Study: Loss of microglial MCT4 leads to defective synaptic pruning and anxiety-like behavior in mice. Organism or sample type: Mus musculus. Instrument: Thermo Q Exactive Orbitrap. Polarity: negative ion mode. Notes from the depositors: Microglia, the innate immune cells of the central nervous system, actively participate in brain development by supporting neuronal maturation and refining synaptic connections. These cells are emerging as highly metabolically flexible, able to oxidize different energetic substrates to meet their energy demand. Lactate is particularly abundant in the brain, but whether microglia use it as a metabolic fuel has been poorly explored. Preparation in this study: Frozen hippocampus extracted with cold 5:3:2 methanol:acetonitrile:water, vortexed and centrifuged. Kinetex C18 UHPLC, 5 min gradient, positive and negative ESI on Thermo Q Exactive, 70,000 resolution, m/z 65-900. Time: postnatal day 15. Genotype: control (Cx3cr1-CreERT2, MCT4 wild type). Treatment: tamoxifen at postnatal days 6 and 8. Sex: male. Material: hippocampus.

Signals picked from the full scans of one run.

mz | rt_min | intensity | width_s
73.028 | 2.51 | 6.0e3 | 34
183.041 | 2.51 | 5.9e3 | 6
158.054 | 2.51 | 5.9e3 | 5
119.047 | 2.51 | 5.5e3 | 6
197.082 | 2.51 | 5.2e3 | 2
468.233 | 2.51 | 5.0e3 | 4
127.075 | 2.51 | 4.5e3 | 4
760.491 | 2.51 | 4.4e3 | 5
500.278 | 2.52 | 4.8e4 | 3
121.028 | 2.52 | 4.4e4 | 12
480.309 | 2.52 | 1.8e4 | 15
378.292 | 2.52 | 1.8e4 | 24
762.507 | 2.52 | 1.4e4 | 12
790.561 | 2.52 | 1.3e4 | 5
101.023 | 2.52 | 8.0e3 | 37
112.987 | 2.52 | 7.6e3 | 38
172.957 | 2.52 | 6.4e3 | 9
93.824 | 2.52 | 6.2e3 | 40
745.503 | 2.52 | 6.1e3 | 4
97.064 | 2.52 | 5.8e3 | 13
273.134 | 2.52 | 5.6e3 | 40
451.324 | 2.52 | 5.4e3 | 5
612.331 | 2.52 | 5.0e3 | 8
102.955 | 2.52 | 4.9e3 | 5
207.011 | 2.52 | 4.9e3 | 4
569.328 | 2.52 | 4.3e3 | 6
531.248 | 2.52 | 4.2e3 | 4
315.145 | 2.52 | 4.0e3 | 6
766.514 | 2.52 | 3.7e3 | 5
524.278 | 2.54 | 4.7e4 | 4
134.058 | 2.55 | 5.0e3 | 7
148.025 | 2.55 | 4.9e3 | 4
121.059 | 2.55 | 4.6e3 | 10
399.220 | 2.56 | 8.7e4 | 2
711.505 | 2.56 | 6.4e4 | 2
777.625 | 2.56 | 2.1e4 | 2
185.057 | 2.56 | 4.7e3 | 5
557.496 | 2.57 | 8.8e4 | 2
528.272 | 2.57 | 1.6e4 | 3
160.934 | 2.57 | 6.9e3 | 20
241.108 | 2.57 | 6.4e3 | 54
299.259 | 2.57 | 5.6e3 | 3
98.396 | 2.57 | 5.5e3 | 3
125.023 | 2.57 | 5.4e3 | 14
537.383 | 2.57 | 5.1e3 | 14
169.086 | 2.57 | 4.9e3 | 11
151.039 | 2.57 | 4.8e3 | 25
108.019 | 2.57 | 7.8e4 | 6
93.008 | 2.57 | 7.7e4 | 2
116.024 | 2.57 | 5.3e4 | 2
117.019 | 2.57 | 4.3e4 | 2
69.008 | 2.57 | 3.3e4 | 6
97.003 | 2.57 | 2.6e4 | 7
66.008 | 2.57 | 2.3e4 | 9
608.526 | 2.57 | 1.2e4 | 9
85.003 | 2.57 | 5.4e3 | 5
72.992 | 2.57 | 5.3e3 | 5
181.051 | 2.57 | 4.8e3 | 6
84.019 | 2.57 | 4.2e3 | 5
148.033 | 2.57 | 3.7e3 | 2
113.034 | 2.57 | 3.4e3 | 3
329.248 | 2.58 | 1.0e5 | 2
133.014 | 2.58 | 2.3e4 | 12
622.541 | 2.58 | 1.9e4 | 8
103.016 | 2.58 | 1.9e4 | 4
109.003 | 2.58 | 1.5e4 | 9
121.014 | 2.58 | 1.4e4 | 14
82.016 | 2.58 | 5.9e3 | 3
389.260 | 2.58 | 3.9e3 | 13
377.290 | 2.60 | 5.9e4 | 54
598.497 | 2.60 | 2.8e4 | 7
536.380 | 2.60 | 1.6e4 | 13
661.489 | 2.60 | 1.4e4 | 2
125.899 | 2.60 | 1.1e4 | 7
521.390 | 2.60 | 1.0e4 | 92
375.261 | 2.60 | 6.3e3 | 7
369.258 | 2.60 | 6.3e3 | 25
287.114 | 2.60 | 5.8e3 | 11
239.092 | 2.60 | 5.6e3 | 20
271.119 | 2.60 | 5.4e3 | 15
234.975 | 2.60 | 5.3e3 | 14
761.580 | 2.60 | 5.0e3 | 14
503.208 | 2.60 | 4.9e3 | 7
313.165 | 2.60 | 4.8e3 | 15
171.138 | 2.60 | 4.5e3 | 3
455.276 | 2.60 | 4.3e3 | 6
259.118 | 2.60 | 4.2e3 | 13
204.088 | 2.60 | 4.1e3 | 5
359.171 | 2.60 | 3.4e3 | 16
273.098 | 2.60 | 3.4e3 | 3
583.512 | 2.61 | 8.3e4 | 3
121.028 | 2.61 | 4.2e4 | 19
132.899 | 2.61 | 2.7e4 | 15
392.283 | 2.61 | 1.9e4 | 10
349.205 | 2.61 | 1.9e4 | 3
299.223 | 2.61 | 1.1e4 | 3
787.511 | 2.61 | 9.4e3 | 11
834.528 | 2.61 | 7.0e3 | 34
134.864 | 2.61 | 5.9e3 | 19
140.045 | 2.61 | 5.4e3 | 13
115.002 | 2.61 | 5.2e3 | 7
85.028 | 2.61 | 4.9e3 | 17
199.097 | 2.61 | 4.4e3 | 14
878.496 | 2.61 | 4.3e3 | 13
122.974 | 2.61 | 4.2e3 | 7
115.075 | 2.62 | 5.3e3 | 4
541.334 | 2.62 | 5.1e3 | 13
102.955 | 2.62 | 5.0e3 | 16
243.123 | 2.62 | 4.5e3 | 6
149.993 | 2.62 | 4.2e3 | 6
78.917 | 2.62 | 3.7e3 | 5
301.217 | 2.62 | 1.1e4 | 2
156.000 | 2.62 | 5.4e3 | 13
127.075 | 2.62 | 3.2e3 | 5
147.030 | 2.63 | 8.2e4 | 8
122.034 | 2.63 | 7.4e4 | 4
124.014 | 2.63 | 6.0e4 | 8
170.046 | 2.63 | 2.2e4 | 9
451.324 | 2.63 | 4.0e3 | 14
165.018 | 2.64 | 4.3e3 | 5
155.978 | 2.64 | 3.3e3 | 5
786.507 | 2.65 | 1.8e4 | 11
106.044 | 2.65 | 6.4e3 | 3
791.563 | 2.65 | 5.9e3 | 25
805.577 | 2.65 | 3.6e3 | 4
365.247 | 2.66 | 1.0e5 | 2
609.528 | 2.66 | 7.9e4 | 2
375.275 | 2.66 | 7.1e4 | 2
367.244 | 2.66 | 3.2e4 | 2
375.221 | 2.66 | 2.5e4 | 2
97.064 | 2.66 | 4.6e3 | 6
276.029 | 2.66 | 3.8e3 | 5
378.303 | 2.66 | 3.8e3 | 4
135.893 | 2.66 | 5.6e4 | 11
137.891 | 2.66 | 2.0e4 | 5
116.923 | 2.66 | 9.6e3 | 9
116.932 | 2.66 | 7.1e3 | 18
93.027 | 2.66 | 5.9e3 | 11
199.037 | 2.66 | 3.8e3 | 3
500.278 | 2.67 | 3.6e4 | 4
161.912 | 2.67 | 8.9e3 | 15
156.990 | 2.67 | 5.5e3 | 10
298.156 | 2.67 | 5.2e3 | 16
397.254 | 2.67 | 4.3e3 | 6
243.087 | 2.67 | 3.2e3 | 3
94.003 | 2.68 | 2.7e4 | 4
80.000 | 2.68 | 1.9e4 | 5
530.301 | 2.68 | 1.8e4 | 13
96.008 | 2.68 | 1.1e4 | 10
125.899 | 2.68 | 9.2e3 | 5
311.295 | 2.68 | 8.1e3 | 3
79.016 | 2.68 | 6.6e3 | 3
212.057 | 2.68 | 5.3e3 | 6
128.024 | 2.68 | 5.0e3 | 3
96.019 | 2.68 | 4.6e3 | 3
485.271 | 2.68 | 4.4e3 | 13
125.059 | 2.68 | 4.1e3 | 9
598.370 | 2.68 | 3.8e3 | 6
554.346 | 2.69 | 3.1e4 | 16
540.330 | 2.69 | 1.8e4 | 15
401.290 | 2.69 | 1.7e4 | 2
816.574 | 2.69 | 6.7e3 | 22
481.301 | 2.69 | 5.3e3 | 3
802.559 | 2.69 | 4.9e3 | 10
204.088 | 2.69 | 4.0e3 | 7
415.306 | 2.70 | 3.9e4 | 3
391.262 | 2.70 | 2.1e4 | 3
109.998 | 2.70 | 5.3e3 | 3
149.009 | 2.70 | 4.8e3 | 3
122.035 | 2.72 | 5.0e4 | 3
141.019 | 2.72 | 4.6e4 | 3
155.035 | 2.72 | 2.5e4 | 5
797.533 | 2.72 | 1.5e4 | 5
811.511 | 2.72 | 8.5e3 | 11
129.032 | 2.72 | 6.9e3 | 8
131.043 | 2.72 | 6.4e3 | 3
213.077 | 2.72 | 6.1e3 | 20
138.889 | 2.72 | 5.5e3 | 7
154.027 | 2.72 | 5.3e3 | 6
209.057 | 2.72 | 5.3e3 | 6
183.041 | 2.72 | 5.0e3 | 5
127.896 | 2.72 | 4.4e3 | 8
156.997 | 2.72 | 3.9e3 | 8
283.119 | 2.72 | 3.1e3 | 6
365.247 | 2.73 | 4.3e4 | 2
375.274 | 2.73 | 3.5e4 | 3
635.544 | 2.73 | 2.7e4 | 2
571.512 | 2.73 | 2.2e4 | 3
367.244 | 2.73 | 1.2e4 | 3
165.018 | 2.74 | 4.4e3 | 5
85.028 | 2.75 | 3.3e3 | 5
810.507 | 2.76 | 1.7e4 | 13
770.512 | 2.76 | 1.3e4 | 21
804.574 | 2.76 | 7.4e3 | 9
819.593 | 2.76 | 5.2e3 | 15
207.011 | 2.76 | 4.8e3 | 10
830.590 | 2.76 | 4.7e3 | 3
515.281 | 2.76 | 4.6e3 | 3
462.351 | 2.76 | 3.6e3 | 5
155.978 | 2.76 | 3.5e3 | 3
537.383 | 2.76 | 3.5e3 | 4
117.054 | 2.76 | 3.2e3 | 4
522.391 | 2.76 | 3.2e3 | 3
503.209 | 2.76 | 3.1e3 | 4
390.301 | 2.77 | 1.6e4 | 4
390.285 | 2.77 | 9.6e3 | 13
469.291 | 2.77 | 6.8e3 | 5
389.268 | 2.77 | 6.5e3 | 7
99.044 | 2.77 | 5.2e3 | 16
443.257 | 2.77 | 5.0e3 | 10
820.561 | 2.77 | 4.4e3 | 5
171.138 | 2.77 | 4.0e3 | 6
835.531 | 2.77 | 4.0e3 | 5
103.002 | 2.77 | 3.5e3 | 4
267.233 | 2.78 | 6.1e4 | 4
415.306 | 2.78 | 2.5e4 | 2
391.262 | 2.78 | 1.1e4 | 2
243.123 | 2.78 | 3.9e3 | 5
535.349 | 2.78 | 3.6e3 | 4
116.932 | 2.81 | 6.6e3 | 3
179.056 | 2.81 | 4.8e3 | 6
191.093 | 2.81 | 4.2e3 | 5
239.092 | 2.81 | 3.8e3 | 4
115.002 | 2.81 | 3.1e3 | 4
661.559 | 2.83 | 2.0e4 | 2
367.242 | 2.83 | 9.6e3 | 4
99.018 | 2.84 | 7.7e4 | 8
552.273 | 2.84 | 4.2e4 | 7
160.014 | 2.84 | 7.5e3 | 4
109.998 | 2.84 | 4.8e3 | 3
111.055 | 2.84 | 4.8e3 | 3
160.070 | 2.84 | 3.8e3 | 3
112.050 | 2.84 | 3.5e3 | 4
84.019 | 2.84 | 4.4e3 | 4
174.066 | 2.84 | 3.2e3 | 3
755.527 | 2.85 | 4.5e3 | 11
747.518 | 2.86 | 1.7e4 | 7
172.957 | 2.86 | 1.2e4 | 4
125.899 | 2.86 | 8.9e3 | 14
547.421 | 2.86 | 7.1e3 | 40
391.287 | 2.86 | 6.4e3 | 6
227.092 | 2.86 | 5.0e3 | 28
331.140 | 2.86 | 4.8e3 | 18
223.118 | 2.86 | 4.7e3 | 11
473.384 | 2.87 | 4.6e4 | 11
194.905 | 2.87 | 1.2e4 | 7
641.571 | 2.87 | 9.2e3 | 8
241.073 | 2.87 | 6.7e3 | 27
614.358 | 2.87 | 6.4e3 | 3
794.545 | 2.87 | 6.0e3 | 20
816.574 | 2.87 | 5.8e3 | 5
716.523 | 2.87 | 5.7e3 | 11
160.934 | 2.87 | 4.4e3 | 4
171.138 | 2.87 | 4.2e3 | 4
289.129 | 2.87 | 4.1e3 | 4
241.217 | 2.88 | 2.6e4 | 6
590.338 | 2.88 | 8.0e3 | 6
701.539 | 2.88 | 6.2e3 | 4
539.325 | 2.88 | 5.7e3 | 12
221.066 | 2.88 | 5.3e3 | 11
141.019 | 2.89 | 1.0e5 | 2
132.019 | 2.89 | 5.0e4 | 10
144.019 | 2.89 | 4.0e4 | 5
142.015 | 2.89 | 3.4e4 | 2
128.011 | 2.89 | 2.6e4 | 4
168.030 | 2.89 | 2.4e4 | 4
184.025 | 2.89 | 1.5e4 | 2
166.015 | 2.89 | 1.4e4 | 2
169.014 | 2.89 | 1.3e4 | 4
158.010 | 2.89 | 1.3e4 | 4
189.041 | 2.89 | 1.1e4 | 2
155.023 | 2.89 | 9.2e3 | 18
174.030 | 2.89 | 8.5e3 | 11
202.036 | 2.89 | 7.0e3 | 2
215.068 | 2.89 | 5.6e3 | 3
114.018 | 2.89 | 5.1e3 | 16
235.073 | 2.89 | 4.8e3 | 4
157.086 | 2.89 | 4.0e3 | 5
158.035 | 2.89 | 2.4e4 | 2
167.035 | 2.89 | 1.6e4 | 2
154.027 | 2.89 | 1.2e4 | 2
197.082 | 2.89 | 6.1e3 | 10
149.034 | 2.89 | 5.8e3 | 6
121.028 | 2.91 | 2.8e4 | 2
199.097 | 2.91 | 6.0e3 | 6
203.093 | 2.91 | 5.3e3 | 8
240.076 | 2.92 | 7.4e3 | 18
204.088 | 2.93 | 8.3e3 | 8
241.084 | 2.93 | 7.2e3 | 3
187.097 | 2.93 | 6.6e3 | 5
112.014 | 2.93 | 6.4e3 | 11
173.065 | 2.93 | 6.1e3 | 7
226.073 | 2.93 | 6.0e3 | 9
172.070 | 2.93 | 5.9e3 | 9
417.340 | 2.93 | 8.3e4 | 9
357.280 | 2.93 | 4.2e4 | 2
729.625 | 2.93 | 3.6e4 | 2
140.045 | 2.93 | 7.9e3 | 12
613.558 | 2.93 | 7.6e3 | 3
80.915 | 2.93 | 5.6e3 | 5
301.238 | 2.94 | 9.0e4 | 2
337.235 | 2.94 | 9.5e3 | 2
495.317 | 2.95 | 1.3e4 | 2
116.932 | 2.95 | 8.2e3 | 12
195.066 | 2.95 | 6.0e3 | 9
106.043 | 2.96 | 1.9e4 | 10
92.032 | 2.97 | 7.0e3 | 6
122.071 | 2.97 | 6.2e3 | 5
100.003 | 2.97 | 6.2e3 | 4
117.044 | 2.97 | 6.2e3 | 7
110.043 | 2.97 | 4.6e3 | 3
222.120 | 2.97 | 5.7e3 | 4
327.254 | 2.98 | 7.4e4 | 2
317.225 | 2.98 | 5.2e4 | 2
443.355 | 2.98 | 3.7e4 | 2
755.641 | 2.98 | 2.5e4 | 2
363.250 | 2.98 | 1.1e4 | 4
104.024 | 2.99 | 1.0e5 | 2
102.008 | 2.99 | 5.4e4 | 3
107.011 | 2.99 | 4.2e4 | 4
103.016 | 2.99 | 4.0e4 | 2
106.003 | 2.99 | 3.0e4 | 6
79.029 | 2.99 | 2.8e4 | 3
94.040 | 2.99 | 2.6e4 | 2
107.995 | 2.99 | 1.7e4 | 5
96.019 | 2.99 | 1.2e4 | 4
114.008 | 2.99 | 1.1e4 | 15
528.272 | 2.99 | 1.0e4 | 10
139.025 | 2.99 | 8.7e3 | 5
123.006 | 2.99 | 8.3e3 | 9
215.068 | 2.99 | 7.2e3 | 6
115.029 | 2.99 | 7.1e3 | 9
127.014 | 2.99 | 5.9e3 | 6
167.020 | 2.99 | 5.8e3 | 13
66.016 | 2.99 | 5.4e3 | 5
166.061 | 2.99 | 4.9e3 | 4
201.041 | 2.99 | 4.6e3 | 4
125.899 | 3.00 | 1.1e4 | 8
524.278 | 3.00 | 1.6e4 | 12
172.051 | 3.00 | 7.6e3 | 11
236.069 | 3.00 | 6.5e3 | 5
222.078 | 3.00 | 4.2e3 | 4
163.025 | 3.01 | 2.9e4 | 6
172.025 | 3.01 | 2.4e4 | 6
96.008 | 3.01 | 2.2e4 | 11
146.022 | 3.01 | 1.3e4 | 10
109.998 | 3.01 | 9.6e3 | 7
179.056 | 3.01 | 8.1e3 | 5
140.009 | 3.01 | 6.1e3 | 5
100.998 | 3.02 | 7.7e4 | 2
69.008 | 3.02 | 7.6e4 | 2
94.003 | 3.02 | 6.2e4 | 1
80.000 | 3.02 | 6.2e4 | 1
97.003 | 3.02 | 5.0e4 | 1
65.997 | 3.02 | 4.5e4 | 2
89.013 | 3.02 | 4.5e4 | 7
109.003 | 3.02 | 3.3e4 | 3
121.998 | 3.02 | 3.0e4 | 7
98.023 | 3.02 | 2.9e4 | 8
121.014 | 3.02 | 2.4e4 | 4
149.009 | 3.02 | 1.7e4 | 6
128.024 | 3.02 | 1.3e4 | 11
152.045 | 3.02 | 8.3e3 | 13
145.998 | 3.02 | 5.6e3 | 3
173.057 | 3.02 | 5.4e3 | 7
637.559 | 3.04 | 1.2e4 | 3
154.040 | 3.04 | 8.3e3 | 12
199.097 | 3.04 | 6.2e3 | 5
74.023 | 3.04 | 5.5e3 | 6
844.606 | 3.04 | 5.4e3 | 5
289.129 | 3.04 | 5.4e3 | 7
227.092 | 3.04 | 4.8e3 | 6
403.288 | 3.04 | 4.7e3 | 2
121.028 | 3.04 | 4.2e4 | 8
331.140 | 3.04 | 5.7e3 | 7
297.243 | 3.04 | 5.1e3 | 5
882.527 | 3.04 | 5.1e3 | 3
417.322 | 3.06 | 1.4e4 | 2
154.027 | 3.06 | 1.2e4 | 9
352.205 | 3.06 | 7.5e3 | 23
149.993 | 3.06 | 7.1e3 | 13
647.306 | 3.06 | 6.4e3 | 3
395.293 | 3.06 | 6.2e3 | 4
141.019 | 3.07 | 1.0e5 | 2
155.035 | 3.07 | 5.4e4 | 2
156.030 | 3.07 | 4.1e4 | 2
182.046 | 3.07 | 3.6e4 | 2
106.036 | 3.07 | 2.8e4 | 9
158.035 | 3.07 | 2.7e4 | 2
171.030 | 3.07 | 2.6e4 | 2
144.043 | 3.07 | 2.0e4 | 2
223.073 | 3.07 | 1.9e4 | 2
536.380 | 3.07 | 1.6e4 | 10
389.275 | 3.07 | 1.6e4 | 33
641.570 | 3.07 | 1.1e4 | 32
208.062 | 3.07 | 1.1e4 | 10
580.360 | 3.07 | 9.5e3 | 22
362.286 | 3.07 | 9.0e3 | 30
241.073 | 3.07 | 8.9e3 | 8
237.098 | 3.07 | 8.2e3 | 7
